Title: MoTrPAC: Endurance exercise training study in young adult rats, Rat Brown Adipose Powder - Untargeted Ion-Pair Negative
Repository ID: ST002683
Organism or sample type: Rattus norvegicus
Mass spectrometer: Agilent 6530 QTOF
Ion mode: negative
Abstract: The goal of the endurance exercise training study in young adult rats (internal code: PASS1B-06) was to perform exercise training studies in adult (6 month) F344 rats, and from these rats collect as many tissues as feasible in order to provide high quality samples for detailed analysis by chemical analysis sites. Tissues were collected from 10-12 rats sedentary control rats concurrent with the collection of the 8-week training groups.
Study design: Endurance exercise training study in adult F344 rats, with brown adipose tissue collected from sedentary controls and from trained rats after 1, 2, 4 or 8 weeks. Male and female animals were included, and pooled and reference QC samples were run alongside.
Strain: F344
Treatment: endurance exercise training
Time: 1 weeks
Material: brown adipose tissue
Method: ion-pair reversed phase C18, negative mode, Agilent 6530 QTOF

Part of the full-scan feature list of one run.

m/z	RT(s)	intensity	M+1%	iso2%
96.009	625	5.1e3	-	-
347.047	625	5.0e3	-	-
955.227	625	4.9e3	41	-
695.103	625	3.2e3	32	-
401.054	625	3.1e3	-	-
517.002	625	2.7e3	34	-
752.096	625	2.7e3	-	-
601.980	625	2.7e3	-	-
182.045	625	2.6e3	-	-
848.051	625	2.5e3	-	-
645.122	625	2.3e3	-	-
423.035	625	2.1e3	-	-
774.073	625	2.0e3	-	-
832.061	626	9.4e3	34	8
146.046	626	5.2e3	-	-
971.198	626	4.1e3	24	14
977.209	626	3.9e3	36	-
854.042	626	3.4e3	40	-
999.193	626	3.2e3	35	20
432.024	626	3.1e3	-	-
650.146	626	2.8e3	-	-
809.037	626	2.5e3	-	-
1158.130	626	2.5e3	57	-
730.112	626	2.1e3	32	-
790.171	627	2.1e3	42	-
464.098	628	4.5e3	24	-
481.977	629	3.5e3	-	-
1051.949	629	3.5e3	-	-
996.011	629	2.7e3	-	-
521.983	630	7.3e3	-	-
493.107	631	2.8e3	-	-
462.067	631	2.6e3	-	-
172.992	632	3.8e3	-	-
161.913	632	2.3e3	-	-
231.944	632	2.1e3	-	-
571.854	633	3.1e3	-	-
685.044	633	2.7e3	-	-
549.952	633	2.6e3	-	-
713.258	634	9.2e3	40	-
515.089	634	8.8e3	29	-
